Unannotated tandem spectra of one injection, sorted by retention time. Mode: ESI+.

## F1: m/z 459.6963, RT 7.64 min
strong (>30%): 449.021 449.354 459.695
medium (5-30%): 397.970 449.688 450.022 453.020 453.355
weak (<5%): 95.083 129.101 398.304 454.021 455.692 456.021

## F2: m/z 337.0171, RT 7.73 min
strong (>30%): 129.101
medium (5-30%): 95.084 109.100 122.095 155.142 221.165 227.175 257.197 323.230 328.908 329.243 330.010 330.259 337.017

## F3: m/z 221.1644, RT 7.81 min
strong (>30%): 105.068 149.022
medium (5-30%): 103.052 105.042 121.027 165.052
weak (<5%): 95.046 95.084 106.071 121.064 122.097 150.026 177.054 219.101

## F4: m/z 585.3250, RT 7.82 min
strong (>30%): 157.133 185.128 284.197 355.234 585.326
medium (5-30%): 171.113 186.132 213.160 239.176 268.164 367.234 468.319 541.298 567.386

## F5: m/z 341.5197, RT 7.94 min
strong (>30%): 129.101 328.907
medium (5-30%): 95.084 97.099 109.100 130.104 155.141 216.134 257.197 302.984 323.231 329.240 337.015 337.265

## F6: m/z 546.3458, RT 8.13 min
strong (>30%): 102.065 120.079 124.079 133.085 146.093 177.111 343.203
medium (5-30%): 109.073 131.088 153.101 168.105 190.121 191.128 221.139

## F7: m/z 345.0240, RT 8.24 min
strong (>30%): 95.084 129.101 345.023
medium (5-30%): 109.100 130.105 257.198 316.884 317.220 323.230 328.906 329.241 340.017 340.771 342.261

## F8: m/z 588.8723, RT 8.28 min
strong (>30%): 102.066 124.079 133.085 177.112
medium (5-30%): 109.074 129.090 131.087 138.095 146.093 147.101 153.100 175.114 221.138 326.242

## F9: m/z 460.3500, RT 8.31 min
strong (>30%): 449.020 449.354 449.689 460.350
medium (5-30%): 260.175 326.243 333.252 333.753 340.259 443.344 450.023 453.019 453.350
weak (<5%): 374.283

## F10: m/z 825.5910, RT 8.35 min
strong (>30%): 199.144 312.228 340.259 411.297 453.343 566.427
medium (5-30%): 171.149 196.133 213.160 227.176 298.213 341.262 383.301 567.432

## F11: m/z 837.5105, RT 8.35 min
strong (>30%): 411.296 433.278
medium (5-30%): 211.107 230.113 298.211 310.176 312.228 381.213 383.301 412.300 428.322 494.297 565.335
weak (<5%): 282.182

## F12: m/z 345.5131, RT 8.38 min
strong (>30%): 129.101 323.231 337.016 337.267
medium (5-30%): 95.084 171.113 257.197 294.220 298.728 298.979 299.229 317.890 323.899 337.768

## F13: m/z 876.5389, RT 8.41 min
strong (>30%): 120.078 283.166 448.244 561.329 567.314 674.412
medium (5-30%): 133.086 203.140 261.161 301.176 343.203 350.207 545.332 568.319

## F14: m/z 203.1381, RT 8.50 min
strong (>30%): 97.103 106.989 112.957 113.961 116.923 117.070 123.080 131.043 132.988 133.064 135.942 142.076 146.961 172.111

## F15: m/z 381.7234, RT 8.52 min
strong (>30%): 129.101 132.101 215.108
medium (5-30%): 95.083 112.075 130.064 155.117 159.045 172.108 216.111 225.123 232.134 258.160 302.181

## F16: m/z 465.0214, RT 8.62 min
strong (>30%): 453.691 454.026 465.021
medium (5-30%): 129.100 447.345 447.677 448.017 453.350 454.360 454.691 457.691 458.024
weak (<5%): 448.350 449.017

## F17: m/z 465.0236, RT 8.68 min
strong (>30%): 453.691 454.025 454.361 465.021
medium (5-30%): 129.100 448.018 454.693 459.347
weak (<5%): 133.086 378.951 397.968 447.344 457.686 458.352

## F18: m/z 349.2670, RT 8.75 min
strong (>30%): 95.083 129.101 323.231 340.771 341.022 349.268
medium (5-30%): 171.113 257.199 298.728 298.979 302.233 317.891 323.898 341.273

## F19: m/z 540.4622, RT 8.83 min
strong (>30%): 102.066 103.073 109.074 124.081 129.101 131.087 133.085 146.093 177.112 540.460
medium (5-30%): 119.084 120.080 135.078 147.101

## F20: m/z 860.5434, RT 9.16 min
strong (>30%): 120.079 267.170 285.180 432.249 545.333 658.417
medium (5-30%): 219.113 227.175 332.196 404.254 433.252 546.336 659.420 771.501

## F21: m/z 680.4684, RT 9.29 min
strong (>30%): 102.066 131.087 133.085 177.112
medium (5-30%): 103.073 109.075 124.080 129.091 146.092 147.100 153.100 173.117 235.156 326.243

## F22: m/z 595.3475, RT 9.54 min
strong (>30%): 124.079 129.102 131.088 133.084 177.111 595.346
medium (5-30%): 101.058 102.067 103.073 109.073 160.110 173.098 191.128 511.402

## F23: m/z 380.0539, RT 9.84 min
strong (>30%): 95.084 129.101 155.142 337.262 375.801 380.053
medium (5-30%): 109.100 333.758 337.765 372.794 374.279 374.946 376.051 376.302

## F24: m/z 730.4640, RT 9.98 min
strong (>30%): 171.112 355.235 468.315 567.385 596.337 730.468
medium (5-30%): 196.107 230.114 284.198 412.221 566.882 645.419 645.911 709.424

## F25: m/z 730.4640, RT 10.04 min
strong (>30%): 468.319 596.341 730.465
medium (5-30%): 171.112 284.196 355.233 369.251 412.218 440.321 458.298 567.385 597.341 638.426 680.952

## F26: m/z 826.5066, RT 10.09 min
strong (>30%): 203.139 227.176 245.131 267.169 358.215 398.210 511.293 560.347 826.509
medium (5-30%): 203.084 316.168 429.253 542.336 631.384

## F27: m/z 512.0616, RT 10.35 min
strong (>30%): 95.083 129.101 429.319 500.398 500.732 501.069
medium (5-30%): 257.197 425.658 430.323 449.348 449.682 501.395 504.399 505.066

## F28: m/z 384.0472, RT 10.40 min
strong (>30%): 95.084 129.101 337.262 375.801 384.047
medium (5-30%): 155.142 323.231 374.280 374.944 376.051 376.303 379.056 379.302 380.045

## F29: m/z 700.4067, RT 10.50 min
strong (>30%): 229.155 473.275
medium (5-30%): 196.132 217.133 245.128 246.131 298.210 308.252 316.224 326.243 376.230 376.256 439.333 589.080

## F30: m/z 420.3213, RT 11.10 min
strong (>30%): 137.070 149.021
medium (5-30%): 95.084 120.079 128.070 129.100 138.069 150.026 179.083 196.107 227.178 262.204
weak (<5%): 365.783 378.949

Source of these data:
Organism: Xenorhabdus
Instrument: impact
Preparation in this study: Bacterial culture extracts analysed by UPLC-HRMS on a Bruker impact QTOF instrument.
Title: Xenorhabdus Photorhabdus GoetheUni
Accession: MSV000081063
